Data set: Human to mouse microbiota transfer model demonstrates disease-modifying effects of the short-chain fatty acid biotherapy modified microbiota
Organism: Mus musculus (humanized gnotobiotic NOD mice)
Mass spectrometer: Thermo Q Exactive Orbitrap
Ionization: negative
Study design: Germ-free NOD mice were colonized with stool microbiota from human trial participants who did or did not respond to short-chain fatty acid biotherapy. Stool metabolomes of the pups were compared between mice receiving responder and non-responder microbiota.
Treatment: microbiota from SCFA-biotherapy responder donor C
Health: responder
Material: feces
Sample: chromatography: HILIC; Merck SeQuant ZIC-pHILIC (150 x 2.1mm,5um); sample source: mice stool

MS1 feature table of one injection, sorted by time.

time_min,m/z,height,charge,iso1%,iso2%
11.70,220.0822,9.9e5,-,-,-
11.70,511.1769,6.4e5,-,-,-
11.70,172.9912,4.5e5,-,-,-
11.70,206.0746,2.8e5,-,-,-
11.70,191.0194,2.7e5,-,-,-
11.70,355.1143,2.4e5,-,-,-
11.70,321.0606,2.4e5,-,-,-
11.72,94.9804,1.7e6,-,-,-
11.72,131.0348,7.9e5,-,-,-
11.72,256.0591,6.8e5,-,-,-
11.72,395.1199,5.3e5,-,-,-
11.72,258.0607,4.4e5,-,-,-
11.72,344.0977,3.8e5,-,-,-
11.73,310.0531,3.4e5,-,-,-
11.73,351.0859,3.3e5,-,-,-
11.73,173.0693,2.6e5,-,-,-
11.75,175.0721,2.2e6,1,9,-
11.75,347.1463,1.1e6,1,16,-
11.75,243.1235,1.0e6,-,-,-
11.75,132.0664,4.8e5,-,-,-
11.75,269.0780,4.2e5,-,-,-
11.75,138.0671,4.1e5,-,-,-
11.75,309.0811,2.9e5,-,-,-
11.75,298.0915,2.5e5,-,-,-
11.75,235.0082,2.4e5,-,-,-
11.77,133.0504,8.8e5,-,-,-
11.77,205.0536,3.4e5,-,-,-
11.78,320.0772,3.9e5,-,-,-
11.78,339.1188,3.5e5,-,-,-
11.78,311.0877,3.2e5,-,-,-
11.78,154.0370,2.5e5,-,-,-
11.80,318.0826,2.9e6,-,-,-
11.80,173.0077,1.2e6,-,-,-
11.80,258.0744,4.2e5,-,-,-
11.80,123.0450,3.0e5,-,-,-
11.80,167.0347,2.6e5,-,-,-
11.81,263.0226,3.7e5,-,-,-
11.81,211.0721,3.3e5,-,-,-
11.81,225.0989,2.7e5,-,-,-
11.81,432.1498,2.6e5,-,-,-
11.81,334.1135,2.6e5,-,-,-
11.83,180.0412,3.9e5,-,-,-
11.83,261.0975,3.6e5,-,-,-
11.84,274.1407,1.6e6,1,14,-
11.84,213.0003,5.6e5,-,-,-
11.84,563.1386,4.3e5,-,-,-
11.84,415.1713,2.9e5,-,-,-
11.84,351.1283,2.8e5,-,-,-
11.84,371.1437,2.7e5,-,-,-
11.86,329.1467,1.3e6,-,-,-
11.86,182.0568,1.1e6,-,-,-
11.86,319.1147,9.6e5,1,19,-
11.86,264.0608,5.0e5,-,-,-
11.86,349.1610,4.1e5,-,-,-
11.86,313.0560,3.4e5,-,-,-
11.86,289.0557,2.9e5,-,-,-
11.86,135.0450,2.7e5,-,-,-
11.86,304.0529,2.6e5,-,-,-
11.86,329.0671,2.5e5,-,-,-
11.87,94.9804,1.7e6,-,-,-
11.89,220.0393,1.9e6,1,8,-
11.89,152.9956,1.4e6,-,-,-
11.89,282.0601,3.3e5,-,-,-
11.89,326.0600,2.8e5,-,-,-
11.90,137.0606,5.0e5,-,-,-
11.90,453.1501,4.1e5,-,-,-
11.90,345.1091,2.9e5,-,-,-
11.90,159.0660,2.7e5,-,-,-
11.90,309.1190,2.5e5,-,-,-
11.90,330.1492,2.5e5,-,-,-
11.92,417.1025,4.4e5,-,-,-
11.92,317.0822,4.1e5,-,-,-
11.92,217.0353,3.7e5,-,-,-
11.92,150.0170,3.4e5,-,-,-
11.92,368.0974,3.3e5,-,-,-
11.92,290.1148,3.1e5,-,-,-
11.92,431.0815,3.0e5,-,-,-
11.92,425.1663,2.8e5,-,-,-
11.93,299.1243,3.2e5,-,-,-
11.93,203.9968,2.5e5,-,-,-
11.95,218.0664,1.3e6,-,-,-
11.95,374.0697,6.9e5,-,-,-
11.95,260.0396,5.0e5,-,-,-
11.95,290.0608,4.5e5,-,-,-
11.95,290.0540,4.5e5,-,-,-
11.95,505.1664,4.3e5,-,-,-
11.95,165.0765,2.5e5,-,-,-
11.95,399.1503,2.5e5,-,-,-
11.96,311.1365,3.4e5,-,-,-
11.96,220.0614,3.2e5,-,-,-
11.96,544.1875,2.9e5,-,-,-
11.96,396.0511,2.5e5,-,-,-
11.98,238.0579,2.8e6,-,-,-
11.98,312.0699,1.6e6,1,16,-
11.98,298.1048,3.0e5,-,-,-
11.98,374.0455,2.9e5,-,-,-
11.98,581.1817,2.8e5,-,-,-
11.99,222.0402,3.0e6,1,11,-
11.99,253.0925,2.3e6,-,-,-
11.99,176.0350,9.8e5,-,-,-
11.99,234.0378,6.1e5,-,-,-
11.99,250.0386,4.8e5,-,-,-
11.99,304.0405,4.6e5,-,-,-
11.99,364.1237,3.2e5,-,-,-
12.01,178.0506,9.7e5,-,-,-
12.01,232.0283,5.9e5,-,-,-
12.01,244.0205,5.4e5,-,-,-
12.01,334.0517,3.3e5,-,-,-
12.01,229.0379,2.6e5,-,-,-
12.02,305.0207,6.6e5,-,-,-
12.02,305.1353,3.6e5,-,-,-
12.02,113.0355,3.4e5,-,-,-
12.02,336.0301,2.9e5,-,-,-
12.02,321.0611,2.7e5,-,-,-
12.02,150.0554,2.4e5,-,-,-
12.04,94.9804,1.8e6,-,-,-
12.04,187.0609,8.3e5,-,-,-
12.04,223.1010,3.1e5,-,-,-
12.05,274.0553,9.1e5,-,-,-
12.05,162.0769,6.9e5,-,-,-
12.05,160.0400,5.6e5,-,-,-
12.05,513.1924,4.1e5,-,-,-
12.05,283.9869,3.9e5,-,-,-
12.05,225.0492,2.5e5,-,-,-
12.07,173.0816,1.5e6,-,-,-
12.07,215.0922,8.1e5,-,-,-
12.07,289.1046,4.4e5,-,-,-
12.07,119.0481,3.8e5,-,-,-
12.07,243.0620,3.7e5,-,-,-
12.07,243.0982,2.7e5,-,-,-
12.08,204.0299,2.3e6,-,-,-
12.08,180.0593,8.9e5,-,-,-
12.08,408.1507,3.3e5,-,-,-
12.08,255.0502,3.1e5,-,-,-
12.10,317.1182,2.6e5,-,-,-
12.11,239.1032,9.8e5,-,-,-
12.11,119.0347,8.4e5,-,-,-
12.11,149.0571,4.5e5,-,-,-
12.13,323.0836,1.9e6,1,16,-
12.13,94.9804,1.8e6,-,-,-
12.13,244.0458,1.6e6,-,-,-
12.13,361.1263,1.0e6,-,-,-
12.13,211.0280,9.7e5,-,-,-
12.13,162.0307,9.6e5,-,-,-
12.13,345.0652,5.5e5,-,-,-
12.13,372.1506,5.0e5,-,-,-
12.13,149.0245,4.6e5,-,-,-
12.13,347.0965,4.0e5,-,-,-
12.13,412.0177,3.7e5,-,-,-
12.13,213.0767,3.2e5,-,-,-
12.13,181.0605,2.7e5,-,-,-
12.13,193.0171,2.7e5,-,-,-
12.14,255.1347,2.4e6,-,-,-
12.14,252.0496,4.1e5,-,-,-
12.14,185.9712,2.6e5,-,-,-
12.14,109.0405,2.4e5,-,-,-
12.16,372.0253,2.0e6,1,18,-
12.16,316.1152,1.7e6,-,-,-
12.16,203.0670,1.6e6,-,-,-
12.16,302.1356,7.1e5,-,-,-
12.16,190.0540,5.6e5,-,-,-
12.16,277.1163,5.5e5,-,-,-
12.16,185.0566,4.7e5,-,-,-
12.16,233.0276,3.4e5,-,-,-
12.16,237.0876,2.9e5,-,-,-
12.16,208.0722,2.6e5,-,-,-
12.18,231.0871,1.1e6,-,-,-
12.18,157.0616,6.9e5,-,-,-
12.18,240.0872,6.1e5,-,-,-
12.18,338.0959,4.5e5,-,-,-
12.18,267.0519,4.4e5,-,-,-
12.18,306.0870,2.8e5,-,-,-
12.18,269.1254,2.6e5,-,-,-
12.19,244.0934,6.1e5,-,-,-
12.19,206.0666,5.6e5,-,-,-
12.19,302.0451,3.7e5,-,-,-
12.19,370.1342,3.6e5,-,-,-
12.19,407.0678,2.7e5,-,-,-
12.19,207.0388,2.7e5,-,-,-
12.21,171.0273,1.3e6,-,-,-
12.21,203.0922,7.9e5,-,-,-
12.21,128.0716,7.9e5,-,-,-
12.21,228.0874,7.8e5,-,-,-
12.21,413.0794,5.0e5,2,41,-
12.21,211.0195,4.8e5,-,-,-
12.21,385.0602,4.2e5,-,-,-
12.21,276.9915,3.6e5,-,-,-
12.21,256.1380,3.0e5,-,-,-
12.21,293.0449,2.8e5,-,-,-
12.21,342.1174,2.6e5,-,-,-
12.22,192.0425,7.5e5,-,-,-
12.22,149.0578,4.9e5,-,-,-
12.22,315.0845,2.5e5,-,-,-
12.24,316.0658,1.2e6,1,18,-
12.24,179.0349,6.9e5,-,-,-
12.24,338.0482,3.1e5,-,-,-
12.24,389.1668,2.7e5,-,-,-
12.25,258.0977,1.3e6,-,-,-
12.25,218.9941,4.5e5,-,-,-
12.25,149.0659,3.6e5,-,-,-
